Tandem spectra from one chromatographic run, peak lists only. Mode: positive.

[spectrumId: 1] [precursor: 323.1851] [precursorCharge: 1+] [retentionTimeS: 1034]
     mass  Relative
===================
 213.0857        49
 221.1920       137
 231.2467        69
 249.1338        42
 255.0580        42
 269.0526        80
 281.0738        40
 287.1676       320
 291.2383        99
 305.1061       999

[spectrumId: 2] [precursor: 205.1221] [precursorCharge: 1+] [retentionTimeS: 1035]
     mass  Relative
===================
 130.9704        39
 143.0139        36
 145.0043       283
 149.1853        62
 159.0367       296
 161.0439        46
 163.0002        39
 169.0416       482
 177.0475       186
 187.0628       999

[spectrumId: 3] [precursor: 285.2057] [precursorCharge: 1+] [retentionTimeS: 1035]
     mass  Relative
===================
 114.0319        21
 232.1757        65
 238.2834        26
 244.9552        24
 250.1709       338
 256.1354       118
 268.1068       999
 268.8988        30

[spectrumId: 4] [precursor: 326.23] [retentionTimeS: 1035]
     mass  Relative
===================
 182.0496        53
 213.2642        58
 231.1164       107
 249.2302       346
 266.0704       270
 267.1498       999
 270.2516        60
 285.0605       149
 290.2955        74
 308.2953       320

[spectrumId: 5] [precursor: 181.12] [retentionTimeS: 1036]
     mass  Relative
===================
  94.9548       133
 106.9629       181
 121.0395       129
 123.0067        89
 124.9625        45
 135.0149       999
 139.0177       170
 144.9532       223
 153.0279        48
 163.0451       868

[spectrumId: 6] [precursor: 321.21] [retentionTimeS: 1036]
     mass  Relative
===================
 133.0335        65
 145.0024       122
 169.0469        49
 185.0655        50
 187.1228       240
 201.1151       134
 211.0760       419
 229.0746       999
 247.1928        52
 303.1240       459

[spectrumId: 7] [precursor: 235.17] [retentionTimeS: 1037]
     mass  Relative
===================
 159.1053        55
 161.0244        59
 173.1949        55
 175.1593        81
 179.0642       328
 189.0981        77
 193.0314       115
 194.0699       129
 199.0851       109
 217.0692       999

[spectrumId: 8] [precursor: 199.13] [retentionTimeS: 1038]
     mass  Relative
===================
  68.9232        34
  80.9094        29
  83.0478        51
  85.8808        27
  95.0128        28
  96.9531        38
 111.0192        27
 157.0379        24
 157.9718       133
 181.0899       999

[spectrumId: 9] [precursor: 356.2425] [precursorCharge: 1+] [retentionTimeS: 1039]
     mass  Relative
===================
 238.1145       631
 256.1541       420
 292.3618       236
 293.1856       604
 300.1577       171
 320.1829       637
 321.3116       368
 338.0756       999
 339.3476       148
 340.2433       142

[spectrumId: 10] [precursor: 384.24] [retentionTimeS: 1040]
     mass  Relative
===================
 229.1789       319
 257.1639       213
 275.2010       255
 295.2652       369
 313.1612       436
 321.2025       999
 330.8086       796
 348.2818       464
 349.0760       442
 366.1684       478

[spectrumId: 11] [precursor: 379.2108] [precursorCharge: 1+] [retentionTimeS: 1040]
     mass  Relative
===================
 129.0287       342
 144.9342       294
 169.0551       275
 185.1431       276
 271.1849       321
 290.2347       276
 305.1263       891
 333.0765       395
 345.2442       478
 361.0927       999

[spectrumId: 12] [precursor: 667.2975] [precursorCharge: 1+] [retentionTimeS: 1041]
     mass  Relative
===================
 304.9244       293
 356.3796       225
 391.2454       146
 468.9207       172
 519.5474       191
 520.1592       143
 573.3169       166
 592.3131       198
 602.0173       145
 649.0954       999

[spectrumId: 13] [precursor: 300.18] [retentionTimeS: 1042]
     mass  Relative
===================
 210.9984       221
 229.2797       215
 247.1254       440
 255.2270       178
 264.2512       229
 264.9464       261
 281.1259       999
 282.1243       978
 282.9921       621
 290.9088       174

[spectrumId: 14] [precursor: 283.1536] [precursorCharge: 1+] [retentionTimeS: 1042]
     mass  Relative
===================
 125.1227        25
 126.0954        30
 149.0937        21
 205.0853        74
 206.0042       430
 223.1064       180
 224.0191       999
 265.0695        40
 266.2346        75
 266.9747        45

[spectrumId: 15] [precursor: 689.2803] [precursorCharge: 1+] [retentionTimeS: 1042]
     mass  Relative
===================
 339.2045       235
 341.1533       569
 463.4082       147
 547.3684       184
 561.1123       211
 579.1657       480
 597.0998       506
 639.1800       417
 653.3536       140
 671.2007       999

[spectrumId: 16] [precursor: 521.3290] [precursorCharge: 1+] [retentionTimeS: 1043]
     mass  Relative
===================
 467.2051        65
 468.3185       103
 485.0294        61
 486.1671       639
 502.9919        57
 504.1306       999

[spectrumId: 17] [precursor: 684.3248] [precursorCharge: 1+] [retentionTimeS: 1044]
     mass  Relative
===================
 275.8643       221
 601.3200       347
 618.2803       381
 623.3508       218
 641.3257       535
 649.4929       664
 657.4078       372
 658.3468       266
 667.0842       999
 667.9919       703

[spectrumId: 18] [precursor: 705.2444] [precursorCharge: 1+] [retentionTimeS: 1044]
     mass  Relative
===================
 265.0515        57
 354.9670        58
 357.0039       999
 535.0565        91
 545.3298        56
 563.2113        84
 595.0179        39
 635.2655       124
 655.2018       471
 687.2107       654

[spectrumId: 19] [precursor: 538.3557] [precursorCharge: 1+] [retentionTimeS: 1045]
     mass  Relative
===================
 486.1519        23
 503.1780        61
 504.1972       283
 521.1069       152
 522.0726       999

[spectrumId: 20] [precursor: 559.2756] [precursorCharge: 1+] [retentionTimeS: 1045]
     mass  Relative
===================
 504.2404        37
 522.1758       163
 523.2136        69
 539.3011        45
 540.2401       999
 541.2821       408
 542.3653        38

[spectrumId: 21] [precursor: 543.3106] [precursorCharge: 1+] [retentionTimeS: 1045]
     mass  Relative
===================
 399.2017        29
 400.3182       419
 418.2982       635
 488.2940        21
 489.1919        56
 506.2856       142
 507.2915       507
 524.2338        91
 525.2551       999

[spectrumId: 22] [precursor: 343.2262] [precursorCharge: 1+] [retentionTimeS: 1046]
     mass  Relative
===================
 211.0518       133
 213.0652       126
 231.0386        98
 237.1707        69
 255.1807        88
 265.1512        68
 279.1433       101
 289.2431       122
 307.2177       251
 325.2227       999

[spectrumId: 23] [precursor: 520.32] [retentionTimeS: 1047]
     mass  Relative
===================
 315.2656        40
 407.1176        27
 421.2267        59
 438.7620        33
 465.1021       149
 466.2901       129
 483.2033        45
 484.3053       474
 502.1483       999
 503.4562        28

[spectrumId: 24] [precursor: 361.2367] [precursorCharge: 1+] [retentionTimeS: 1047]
     mass  Relative
===================
 223.0588        48
 225.0807        46
 263.0395        36
 279.2115        76
 285.2357        43
 289.1567        40
 307.2223       167
 319.0946        73
 325.1785       581
 343.1255       999

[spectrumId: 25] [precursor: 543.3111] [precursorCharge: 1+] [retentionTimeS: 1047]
     mass  Relative
===================
 400.3240       251
 401.2938       225
 418.3103       576
 419.2415       448
 506.2938        54
 507.2787       364
 508.3173       418
 524.3241        92
 525.2097       999
 526.2888       871

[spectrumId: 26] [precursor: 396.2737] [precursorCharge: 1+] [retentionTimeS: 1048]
     mass  Relative
===================
 205.0831        46
 227.2770        38
 245.1341        83
 263.0467        67
 285.2343        38
 289.2275        75
 307.1954       128
 325.1636       508
 343.1514       999
 361.0150       344

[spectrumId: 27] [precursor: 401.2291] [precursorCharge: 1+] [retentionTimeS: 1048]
     mass  Relative
===================
 207.1329        24
 216.9897        28
 245.1040       134
 285.0787       469
 303.1171       178
 331.0766       431
 365.3106        59
 383.2104       999

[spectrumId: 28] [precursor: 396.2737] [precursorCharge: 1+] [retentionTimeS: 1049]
     mass  Relative
===================
 246.1387        69
 264.1409        60
 286.2153        54
 308.2918        96
 325.2277       108
 326.2233       517
 344.1794       999
 345.3973        67
 362.0177       400
 379.1110       895

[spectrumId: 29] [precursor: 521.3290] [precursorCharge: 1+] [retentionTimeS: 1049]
     mass  Relative
===================
 417.1564        37
 468.3206        46
 469.1967       147
 485.2713        24
 486.2643        78
 487.1963       509
 503.0880        24
 504.1751        67
 505.0677       999

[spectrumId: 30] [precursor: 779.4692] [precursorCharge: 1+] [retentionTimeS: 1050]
     mass  Relative
===================
 401.3377       999
 417.3615       216
 418.3917       262
 559.3346       178
 697.6305       276
 719.4271       108
 761.0359       525
 762.8799       176
 765.0595       124
 772.5658       145

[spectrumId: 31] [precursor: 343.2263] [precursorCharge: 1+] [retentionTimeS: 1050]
     mass  Relative
===================
 212.0457       108
 213.1481       108
 231.0937       113
 255.1449       116
 256.1564       149
 290.2846       152
 307.1376       147
 308.2065       338
 325.1768       607
 326.2473       999

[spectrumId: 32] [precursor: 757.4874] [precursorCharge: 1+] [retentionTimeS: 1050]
     mass  Relative
===================
 401.2235       217
 417.3035       519
 441.2523       189
 564.5601       200
 619.7445       250
 707.4236       219
 711.2812       365
 721.2184       999
 725.4822       209
 738.9827       606

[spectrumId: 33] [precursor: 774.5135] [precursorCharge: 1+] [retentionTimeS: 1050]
     mass  Relative
===================
 346.8347       532
 442.9344       484
 533.8165       437
 560.2372       511
 644.5528       569
 646.8365       999
 739.4924       311
 743.6152       540
 755.9678       587
 757.4240       296

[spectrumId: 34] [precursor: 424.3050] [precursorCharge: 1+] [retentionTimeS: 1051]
     mass  Relative
===================
 230.9778       164
 245.2142       165
 255.2263       192
 307.1516       282
 308.2743       172
 325.2577       493
 343.1029       999
 353.2413       172
 379.1978       265
 406.2049       299

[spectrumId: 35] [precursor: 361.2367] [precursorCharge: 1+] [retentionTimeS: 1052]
     mass  Relative
===================
 197.1381        45
 290.2504       108
 299.0544        61
 308.2566       234
 319.1594        57
 325.0730       145
 326.2050       735
 343.1450       268
 344.1953       999
 345.0563        74

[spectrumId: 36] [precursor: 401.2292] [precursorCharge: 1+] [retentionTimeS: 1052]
     mass  Relative
===================
 285.1852       360
 286.1578       232
 303.0063       169
 304.2416       198
 325.1955       177
 331.1221       446
 332.2132       416
 342.1698       181
 383.1650       491
 384.2503       999

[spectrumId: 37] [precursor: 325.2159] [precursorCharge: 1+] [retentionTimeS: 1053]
     mass  Relative
===================
 211.0561       170
 219.0483        92
 251.0580       126
 263.1176       107
 265.2180       222
 268.0742       174
 269.1537       999
 279.1303        88
 289.2160       292
 307.1490       738

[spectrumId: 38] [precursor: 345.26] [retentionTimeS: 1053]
     mass  Relative
===================
 121.0787        60
 150.9793        61
 193.0132        47
 217.1388       383
 235.1538       399
 253.0314       406
 289.1995        71
 309.2944        65
 313.1693        50
 327.1844       999

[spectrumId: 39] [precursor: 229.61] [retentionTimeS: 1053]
     mass  Relative
===================
 144.9670        91
 150.9841        96
 154.9930       166
 169.0333       177
 183.1487        85
 187.0357       124
 201.0047        94
 209.1544       168
 211.0194       999
 212.0305       455

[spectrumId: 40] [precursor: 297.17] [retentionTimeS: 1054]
     mass  Relative
===================
 161.0815       127
 189.0622       116
 194.1253       185
 209.0284       342
 261.0915       199
 262.1767        95
 263.1555       999
 278.1549       114
 279.1375       571
 280.0034       324

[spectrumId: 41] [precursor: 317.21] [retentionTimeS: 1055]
     mass  Relative
===================
 203.1038        45
 204.9933        60
 215.2223        40
 221.2092        48
 229.0910       115
 243.0598        44
 263.2413        91
 271.2133        64
 281.1569       219
 299.1333       999

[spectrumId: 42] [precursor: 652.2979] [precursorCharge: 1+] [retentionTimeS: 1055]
     mass  Relative
===================
 229.2874       277
 299.2313       649
 495.0360       999
 499.2754       246
 556.1493       264
 565.6447       223
 591.4297       198
 602.2697       195
 610.8028       307
 634.3627       351

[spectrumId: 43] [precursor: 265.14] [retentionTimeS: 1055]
     mass  Relative
===================
  99.9589        90
 183.2273       112
 197.2347        60
 207.1276        63
 219.1152        70
 221.0664       127
 222.9832       116
 228.9852       296
 233.0918        72
 247.1009       999

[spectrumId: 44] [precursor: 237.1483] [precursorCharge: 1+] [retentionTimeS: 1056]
     mass  Relative
===================
 159.1529       157
 160.9392        65
 177.1029       108
 183.0731       119
 191.0978        67
 195.1494        66
 201.0718       312
 209.1082        76
 216.2058        91
 219.1080       999

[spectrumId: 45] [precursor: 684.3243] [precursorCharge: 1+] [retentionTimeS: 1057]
     mass  Relative
===================
 299.2710       753
 303.1599       587
 331.1352       955
 419.0786       987
 428.1624       542
 429.0211       939
 475.0868       633
 591.3127       644
 666.2034       999
 673.4426       735

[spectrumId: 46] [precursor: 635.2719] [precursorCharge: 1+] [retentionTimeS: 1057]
     mass  Relative
===================
 299.2982       188
 336.9832       184
 384.3173       242
 489.3979       208
 503.4513       113
 555.5089       213
 570.9274       252
 577.4628       139
 589.1702       397
 617.2755       999

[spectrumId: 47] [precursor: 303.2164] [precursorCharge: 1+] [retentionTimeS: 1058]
     mass  Relative
===================
 239.1063        50
 241.2074        29
 259.0802       200
 261.2139        28
 267.0282       207
 271.1884        32
 284.1787        43
 284.8970       999
 294.1719        35
 294.7445        28

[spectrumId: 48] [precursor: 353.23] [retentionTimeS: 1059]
     mass  Relative
===================
 117.0667        75
 206.0930        67
 233.2220        83
 275.0491        89
 282.1942       115
 299.0264        74
 308.2735        87
 317.1601       186
 318.1016        56
 335.1722       999

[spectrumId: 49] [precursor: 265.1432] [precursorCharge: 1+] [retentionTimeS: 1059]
     mass  Relative
===================
 167.9241       143
 181.9863        98
 216.2366        85
 220.1222        94
 229.9551       321
 237.8823        97
 246.9889        85
 248.0514       999
 250.9187       155
 253.9209       125

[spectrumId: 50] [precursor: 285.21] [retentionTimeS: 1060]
     mass  Relative
===================
 183.0246        34
 185.1627        52
 230.9697        25
 239.1833        64
 240.2594        59
 241.1719        27
 243.8466        27
 249.2486       188
 257.0759        36
 267.0927       999

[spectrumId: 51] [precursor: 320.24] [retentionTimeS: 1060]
     mass  Relative
===================
 188.0519        73
 200.1528        69
 228.0634       117
 246.2519       185
 261.1920       114
 264.2227       141
 284.2733        92
 292.2534       134
 302.2073       430
 302.8869       999

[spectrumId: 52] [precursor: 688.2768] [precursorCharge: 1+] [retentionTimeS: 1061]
     mass  Relative
===================
 299.3369       314
 317.2390       256
 349.0679       400
 364.1541       223
 521.3076       207
 523.4160       328
 598.7827       273
 670.2316       513
 671.2170       999
 678.7646       494

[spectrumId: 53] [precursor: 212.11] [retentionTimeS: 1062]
     mass  Relative
===================
 106.8764       243
 119.0283       211
 151.9719       210
 156.1897       182
 169.9399       999
 170.9233       916
 182.9829       194
 189.7932       185
 194.0699       858
 195.1550       217

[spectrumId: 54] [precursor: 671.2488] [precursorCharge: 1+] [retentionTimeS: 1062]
     mass  Relative
===================
 336.9333       245
 482.5105       179
 497.3016       270
 509.3393       999
 545.2742       223
 589.4297       202
 625.3584       242
 635.4508       536
 652.4385       269
 653.0851       721

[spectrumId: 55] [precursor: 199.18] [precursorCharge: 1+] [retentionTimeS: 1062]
     mass  Relative
===================
  82.9201        78
  92.9588        80
  96.9151        70
 142.9902        75
 157.0325       164
 157.9271       999
 167.0504        75
 171.0815       241
 178.1715        83
 181.0493       387

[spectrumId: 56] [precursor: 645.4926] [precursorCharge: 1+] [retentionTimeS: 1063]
     mass  Relative
===================
 227.1111        81
 321.0283        83
 496.7460        85
 554.8164        65
 556.3373        61
 610.0661       159
 611.1929        96
 628.2287       999
 629.0195       577
 629.6579        59

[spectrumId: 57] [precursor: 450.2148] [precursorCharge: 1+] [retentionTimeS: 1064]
     mass  Relative
===================
 239.2599       498
 245.0449       491
 352.2480       999
 353.0256       763
 369.1823       498
 387.1037       576
 432.2134       775
 433.3244       602
 438.6995       642
 440.7723       915

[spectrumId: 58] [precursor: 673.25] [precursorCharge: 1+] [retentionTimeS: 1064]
     mass  Relative
===================
 267.1509       181
 299.2288       440
 327.1422       172
 359.1199       536
 385.0968       999
 492.0352       172
 510.3619       193
 536.2137       268
 654.5404       170
 655.3061       221

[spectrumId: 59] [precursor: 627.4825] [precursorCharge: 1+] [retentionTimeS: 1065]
     mass  Relative
===================
 423.2333       118
 441.2304       113
 449.2577        61
 519.3647       127
 537.5111       146
 554.8217        72
 555.3635       191
 573.3441       479
 591.2220       387
 609.2149       999

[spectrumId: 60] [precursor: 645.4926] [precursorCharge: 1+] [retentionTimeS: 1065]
     mass  Relative
===================
 359.0647        66
 369.4058       148
 469.1293       114
 508.9326        73
 539.6268        69
 593.4585        77
 601.3286       149
 611.1060       345
 629.2729       999
 630.2018       290

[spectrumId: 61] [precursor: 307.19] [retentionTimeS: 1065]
     mass  Relative
===================
 108.9234        65
 112.9450       114
 155.1062        42
 198.9919        39
 215.0961        33
 253.2461        89
 266.0629        33
 271.1211       350
 289.1503       999
 290.0882        35

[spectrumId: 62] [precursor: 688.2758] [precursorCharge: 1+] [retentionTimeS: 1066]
     mass  Relative
===================
 485.1396       471
 486.2577       284
 553.5963       432
 564.3287       283
 574.1862       365
 598.1566       316
 652.2572       278
 671.2527       999
 672.0733       580
 673.3462       284

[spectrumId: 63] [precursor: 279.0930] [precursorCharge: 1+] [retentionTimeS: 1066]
     mass  Relative
===================
 200.9945       999
 202.0334       241
 219.0669        31

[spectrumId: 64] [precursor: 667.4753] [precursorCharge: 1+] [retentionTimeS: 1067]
     mass  Relative
===================
 389.3395        31
 463.3442       207
 465.4012        24
 553.3931       116
 613.4946        32
 631.4030       154
 632.5728        35
 648.9465        25
 649.4766       999
 650.4464       132

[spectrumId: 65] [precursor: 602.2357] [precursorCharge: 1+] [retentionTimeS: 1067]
     mass  Relative
===================
 279.1225       124
 323.2997        98
 324.1474        93
 334.9603        88
 451.2195        80
 502.3864        87
 538.7220        84
 554.9413        89
 583.4336       147
 585.1214       999

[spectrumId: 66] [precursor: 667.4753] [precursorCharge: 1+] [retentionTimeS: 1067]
     mass  Relative
===================
 463.3365       259
 464.3305        59
 509.5161        40
 553.3859        54
 554.3996        45
 631.4505       144
 632.5137        99
 649.4277       999
 650.4551       664
 651.4510        42

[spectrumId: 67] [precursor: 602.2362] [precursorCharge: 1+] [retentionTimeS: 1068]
     mass  Relative
===================
 280.1174        96
 323.3260        54
 323.9573        59
 324.9627       108
 467.5326        53
 526.9706        57
 557.1648       121
 558.0575       172
 585.1714       999
 586.1814       176

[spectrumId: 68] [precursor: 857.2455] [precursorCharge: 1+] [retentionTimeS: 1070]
     mass  Relative
===================
 264.2278       218
 504.8111        89
 579.1553       999
 617.1667        38
 623.2019       241
 789.1960       180

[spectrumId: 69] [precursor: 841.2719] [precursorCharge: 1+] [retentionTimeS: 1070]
     mass  Relative
===================
 563.0602       505
 564.1443       999
 823.9752        25

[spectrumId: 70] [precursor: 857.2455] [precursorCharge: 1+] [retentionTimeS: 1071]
     mass  Relative
===================
 550.7375       312
 579.2175       707
 580.0530       999
 639.3190       224
 655.0807       273
 724.2182       380
 819.3081       384
 821.9470       222
 822.9495       371
 840.4613       427

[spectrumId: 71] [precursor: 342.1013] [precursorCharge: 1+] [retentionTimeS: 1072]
     mass  Relative
===================
 277.1208        92
 279.2956       133
 301.2323       166
 303.2881        95
 306.1609        38
 315.2056       210
 317.9014        59
 323.1029       192
 324.1366       490
 333.1960       999

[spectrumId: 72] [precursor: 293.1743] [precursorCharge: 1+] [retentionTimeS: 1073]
     mass  Relative
===================
 149.0487       144
 197.1223        40
 215.1766       308
 219.2045       118
 233.0877       147
 257.1810        27
 260.9421        45
 265.3219        39
 274.0942        30
 275.1750       999

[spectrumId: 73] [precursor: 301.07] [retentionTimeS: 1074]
     mass  Relative
===================
 200.1910       130
 230.2135       126
 238.2363       384
 254.1230       135
 255.2743       282
 264.0904       460
 269.1057       119
 273.3420       166
 282.1530       999
 283.1562       769

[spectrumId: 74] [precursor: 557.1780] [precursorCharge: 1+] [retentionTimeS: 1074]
     mass  Relative
===================
 279.0956       723
 280.1034       999
 281.1118       163
 541.1609        61

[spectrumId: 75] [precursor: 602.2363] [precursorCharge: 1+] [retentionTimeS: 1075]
     mass  Relative
===================
 261.1546       241
 318.1645       281
 368.2310       210
 476.0852       223
 555.1589       449
 558.6085       283
 559.2101       330
 560.1507       258
 585.4249       294
 586.3696       999

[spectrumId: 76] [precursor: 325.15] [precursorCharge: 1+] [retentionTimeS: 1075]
     mass  Relative
===================
 212.0840        62
 233.2689        35
 243.2568        37
 251.1793        42
 268.1137       999
 269.1656       810
 279.0210        79
 280.1082       519
 280.8533        32
 307.2465       143

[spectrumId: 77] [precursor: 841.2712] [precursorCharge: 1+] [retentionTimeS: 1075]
     mass  Relative
===================
 449.2359       462
 477.0798       281
 481.1988       236
 563.0881       999
 564.2800       245
 639.2278       236
 724.9824       200
 761.3411       241
 784.3011       220
 825.2674       645

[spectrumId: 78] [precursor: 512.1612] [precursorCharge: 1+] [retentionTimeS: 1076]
     mass  Relative
===================
 234.2092       622
 307.2840       119
 353.3411        97
 410.4622       154
 417.2637       196
 432.1903        96
 458.3062       124
 471.1489       999
 495.2555       119
 502.5572       107

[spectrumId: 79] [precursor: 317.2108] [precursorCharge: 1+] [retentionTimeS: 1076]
     mass  Relative
===================
 139.0196        83
 169.1394        56
 171.0975        69
 185.0423        58
 215.0930        69
 229.0334        89
 245.1608        63
 263.0985       182
 281.1649       262
 299.1239       999

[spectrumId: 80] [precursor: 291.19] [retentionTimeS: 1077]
     mass  Relative
===================
 111.0308        46
 134.9875        52
 151.0153       185
 179.0125        86
 189.1176       142
 197.0729       999
 207.0830       487
 217.0194        70
 255.1049        58
 273.1045       166

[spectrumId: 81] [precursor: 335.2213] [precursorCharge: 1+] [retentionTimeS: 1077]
     mass  Relative
===================
 145.1183        23
 148.9751        34
 167.1508        53
 185.1166        23
 225.1497        28
 259.2431        24
 263.1718        56
 281.2764       142
 299.2205       504
 317.1516       999

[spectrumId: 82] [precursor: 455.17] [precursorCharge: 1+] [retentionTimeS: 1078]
     mass  Relative
===================
 259.1687       125
 317.1441       109
 357.1592       999
 373.2926       524
 374.2760       107
 375.1706       351
 391.1010       322
 419.0744        91
 436.0539       148
 437.1731       207

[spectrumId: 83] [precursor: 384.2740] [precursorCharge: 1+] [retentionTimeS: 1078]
     mass  Relative
===================
 188.9316        72
 211.0472        77
 259.2141       313
 263.1435       122
 299.1697       476
 307.2517       102
 317.1295       999
 330.9874       165
 349.0845       447
 366.2281       295

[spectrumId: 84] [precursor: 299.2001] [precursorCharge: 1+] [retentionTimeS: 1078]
     mass  Relative
===================
 157.0674        82
 171.0171       113
 185.0398       129
 199.1014        85
 220.9913        85
 229.1351       111
 239.0950       175
 253.1227       174
 263.1935       458
 281.1627       999

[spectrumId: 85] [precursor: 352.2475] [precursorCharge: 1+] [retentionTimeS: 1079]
     mass  Relative
===================
 245.3026        55
 249.2852        52
 273.1078        73
 279.1650       328
 281.3534       281
 299.1126       307
 307.2296        90
 317.0934       482
 334.0682       281
 334.9896       999

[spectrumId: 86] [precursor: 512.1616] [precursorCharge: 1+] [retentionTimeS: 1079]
     mass  Relative
===================
 171.0749       287
 227.2488       258
 279.1826       268
 319.2341       522
 421.1786       285
 431.2433       310
 471.2708       285
 472.0128       973
 475.1577       252
 495.1564       999

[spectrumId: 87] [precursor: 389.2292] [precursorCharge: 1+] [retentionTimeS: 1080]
     mass  Relative
===================
 180.9814       106
 259.1326       288
 291.1459        53
 313.2096       216
 331.2836       240
 339.1161       143
 353.2061        89
 357.2617       329
 359.2168       397
 371.2366       999

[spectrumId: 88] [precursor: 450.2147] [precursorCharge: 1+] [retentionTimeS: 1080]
     mass  Relative
===================
 300.1953       361
 319.0685       344
 352.9872       927
 369.8147       351
 371.0398       581
 373.0011       343
 405.2050       999
 414.7439       345
 432.3531       402
 433.1651       940

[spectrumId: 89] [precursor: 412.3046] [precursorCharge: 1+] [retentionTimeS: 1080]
     mass  Relative
===================
 183.0094       269
 219.0493       293
 223.1860       233
 245.1302       279
 259.1599       444
 263.1743       317
 281.2385       465
 299.1771       999
 317.0922       683
 394.1014       444

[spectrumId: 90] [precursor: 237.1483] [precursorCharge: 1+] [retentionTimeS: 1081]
     mass  Relative
===================
 157.0541        60
 159.0672        97
 173.0677        85
 177.0632        68
 181.1446        74
 183.0135       375
 191.0615        67
 195.0465       372
 201.0308       475
 219.0775       999

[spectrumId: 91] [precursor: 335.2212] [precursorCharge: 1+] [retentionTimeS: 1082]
     mass  Relative
===================
 148.9175        48
 173.1115        47
 264.2757        50
 272.0880        60
 282.1229       209
 295.6921        48
 300.3028       506
 318.1504       999
 318.8047        62
 319.3336       118

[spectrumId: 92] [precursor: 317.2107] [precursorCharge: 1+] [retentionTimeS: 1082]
     mass  Relative
===================
 139.0225        68
 140.0839        74
 230.1700        76
 240.1947        54
 254.3199        54
 258.1388        62
 264.2775       154
 282.1090       271
 300.2048       999
 301.0121        86

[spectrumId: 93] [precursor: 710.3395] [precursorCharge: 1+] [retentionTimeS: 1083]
     mass  Relative
===================
 275.7462       480
 283.3496       568
 375.9688       526
 563.1345       676
 590.2800       483
 625.0892       480
 651.5990       632
 659.9538       449
 674.1646       772
 692.2158       999

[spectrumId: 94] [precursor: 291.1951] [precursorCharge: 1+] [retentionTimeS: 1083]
     mass  Relative
===================
 151.0113       230
 151.9980       129
 180.0517       138
 197.0524       687
 198.0694       999
 200.9469       176
 207.1055       266
 208.1088       359
 219.1957       676
 274.0779       260

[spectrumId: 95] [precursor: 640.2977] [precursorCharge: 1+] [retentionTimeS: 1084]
     mass  Relative
===================
 267.1113        40
 365.2075        51
 372.3261        41
 493.1355       999
 523.5856        42
 573.1407       846
 587.3893        75
 591.4302        92
 605.1122       261
 622.4268        72

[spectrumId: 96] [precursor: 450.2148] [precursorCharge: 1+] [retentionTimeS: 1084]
     mass  Relative
===================
 229.2050       317
 317.2750       999
 352.0699       715
 353.3547       547
 369.9759       624
 405.0971       593
 415.3020       284
 417.1641       346
 432.3431       577
 438.1965       298

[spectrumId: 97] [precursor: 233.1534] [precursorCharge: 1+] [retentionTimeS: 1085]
     mass  Relative
===================
 119.0099        66
 120.9743       468
 130.9528        87
 144.9533       177
 149.0096       580
 159.0136       999
 177.0153        81
 189.1191       190
 191.0750       103
 215.1004       769

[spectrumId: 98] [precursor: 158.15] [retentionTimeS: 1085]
     mass  Relative
===================
 101.9963       999
 106.8997        40
 115.9862        85
 116.8487       237

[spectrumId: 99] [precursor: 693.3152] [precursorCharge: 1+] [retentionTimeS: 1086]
     mass  Relative
===================
 220.0706       191
 302.1363       267
 340.9246       278
 566.1489       378
 583.1997       274
 613.2709       311
 656.9784       416
 673.0588       204
 675.2586       999
 684.8155       402

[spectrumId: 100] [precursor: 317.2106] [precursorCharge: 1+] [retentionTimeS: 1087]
     mass  Relative
===================
 142.9825       155
 177.0519       174
 183.1158       164
 185.1063       205
 199.2449       175
 209.1980       178
 227.0515       492
 245.1549       239
 283.2260       140
 301.1527       999

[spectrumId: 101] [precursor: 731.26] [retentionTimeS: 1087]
     mass  Relative
===================
 265.0379       108
 323.1359        38
 357.0415       999
 374.7066        33
 473.5804        34
 609.1349        40
 639.1652       183
 681.2006        38
 699.1655       198
 713.2378        31

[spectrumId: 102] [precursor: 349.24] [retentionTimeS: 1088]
     mass  Relative
===================
 181.1245        63
 263.1406       106
 281.1628       162
 295.1949        73
 299.1949       762
 303.1281        62
 307.0428        60
 313.2008       305
 317.0938       457
 331.1790       999

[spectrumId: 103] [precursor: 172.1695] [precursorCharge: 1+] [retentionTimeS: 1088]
     mass  Relative
===================
 115.9829       385
 130.0449       999

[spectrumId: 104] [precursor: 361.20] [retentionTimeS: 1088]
     mass  Relative
===================
 213.1877       344
 223.2099       317
 231.1357       440
 241.0880       413
 251.1371       360
 259.0950       260
 269.2437       999
 287.1074       797
 325.1898       536
 343.1275       945

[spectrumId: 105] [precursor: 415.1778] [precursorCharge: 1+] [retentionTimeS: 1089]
     mass  Relative
===================
 249.1083       134
 263.1485       135
 281.3027       220
 299.2249       999
 317.2519       703
 333.1357       212
 335.2232       760
 351.1697       151
 369.1456       157
 397.0310       929

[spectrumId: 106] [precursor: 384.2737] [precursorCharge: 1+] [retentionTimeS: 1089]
     mass  Relative
===================
 251.8914       313
 287.0929       306
 296.3048       226
 299.2019       351
 300.2429       697
 318.0555       291
 332.0729       464
 349.2938       281
 349.8776       354
 367.2029       999

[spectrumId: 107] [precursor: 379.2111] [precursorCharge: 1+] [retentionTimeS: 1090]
     mass  Relative
===================
 277.2437       102
 279.2274       141
 293.2151       117
 316.0683       101
 323.0376       122
 329.3685       132
 334.1404       102
 343.2842       182
 347.2177       369
 361.1539       999

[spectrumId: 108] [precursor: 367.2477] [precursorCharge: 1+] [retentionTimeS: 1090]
     mass  Relative
===================
 281.1639        90
 299.1372       247
 313.0427        49
 317.2197        72
 321.2598        58
 331.1343       109
 335.1395        51
 348.2021        77
 349.1458       999
 350.0706        39

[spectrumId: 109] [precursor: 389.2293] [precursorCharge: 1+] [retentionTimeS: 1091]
     mass  Relative
===================
 274.2080       155
 291.1299       194
 292.1845       260
 318.7003       122
 320.1519       452
 327.3434       126
 340.2983       132
 358.3222       307
 360.3217       549
 372.2277       999

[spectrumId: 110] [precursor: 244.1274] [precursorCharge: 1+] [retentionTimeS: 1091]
     mass  Relative
===================
 144.8409       101
 147.9098        71
 181.0643       122
 200.0756        87
 202.1100        76
 207.2533        86
 212.1632       173
 216.2370       124
 226.1050       999
 227.1775       357

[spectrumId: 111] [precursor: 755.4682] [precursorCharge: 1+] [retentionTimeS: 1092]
     mass  Relative
===================
 275.2296       191
 335.1555       205
 389.1206       330
 405.3207       346
 413.2729       476
 576.2663       210
 649.0994       197
 709.4732       271
 737.1289       999
 737.7396       257

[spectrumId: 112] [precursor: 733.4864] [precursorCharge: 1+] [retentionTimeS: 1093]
     mass  Relative
===================
 265.8144       529
 381.0878       737
 405.1819       862
 533.8792       732
 549.5734       757
 577.2784       381
 687.1317       541
 697.3808       703
 702.8101       946
 715.3396       999

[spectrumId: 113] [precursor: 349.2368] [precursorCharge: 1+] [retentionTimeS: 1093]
     mass  Relative
===================
 264.0940       125
 282.2273       402
 299.0752       211
 300.3198       850
 304.1313        99
 314.1360       123
 317.1862       148
 318.1474       475
 331.2097       154
 332.1848       999

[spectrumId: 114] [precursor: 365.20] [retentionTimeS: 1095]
     mass  Relative
===================
 219.0698        48
 231.0732       108
 249.0427        91
 283.1719        72
 301.2194        59
 311.2099       167
 313.2671        73
 329.1205       375
 331.1661        78
 347.0303       999

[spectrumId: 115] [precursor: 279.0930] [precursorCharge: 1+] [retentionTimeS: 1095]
     mass  Relative
===================
 200.9990       841
 202.0243       999
 203.2166        41
 219.0981        31
 220.1898        87
 248.2511        26
 261.1122        48
 262.1616        38
 263.0468        40

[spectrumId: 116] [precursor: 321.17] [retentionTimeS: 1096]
     mass  Relative
===================
 185.2381       254
 187.0795       284
 205.0855       236
 211.1570       279
 229.1103       487
 246.9896       270
 261.1244       642
 269.1968       297
 287.2644       999
 303.1992       833

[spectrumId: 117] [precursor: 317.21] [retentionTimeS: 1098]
     mass  Relative
===================
 185.1650        55
 187.0995        58
 201.1686        39
 203.1916        80
 215.0164        41
 229.0791       103
 263.2291       100
 271.2114        63
 281.1393       221
 299.1970       999

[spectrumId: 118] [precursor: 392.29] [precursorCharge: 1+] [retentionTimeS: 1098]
     mass  Relative
===================
 148.9256       999
 149.9888       446
 167.0676       239
 168.0606        96
 189.0210        75
 279.1218       171
 280.0146       330
 290.8731        50
 347.2077        43
 383.1877        38

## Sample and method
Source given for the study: sea water
Acquired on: TSQ Vantage (Thermo Scientific)
Method: reverse phase LC, TSQ Vantage SRM, ESI
Material: surface seawater
Setting: coastal bay, surface water
Dataset: MetaboLights MTBLS293 - GNPS Metabolites from surface seawater collected in Narragansett Bay
MassIVE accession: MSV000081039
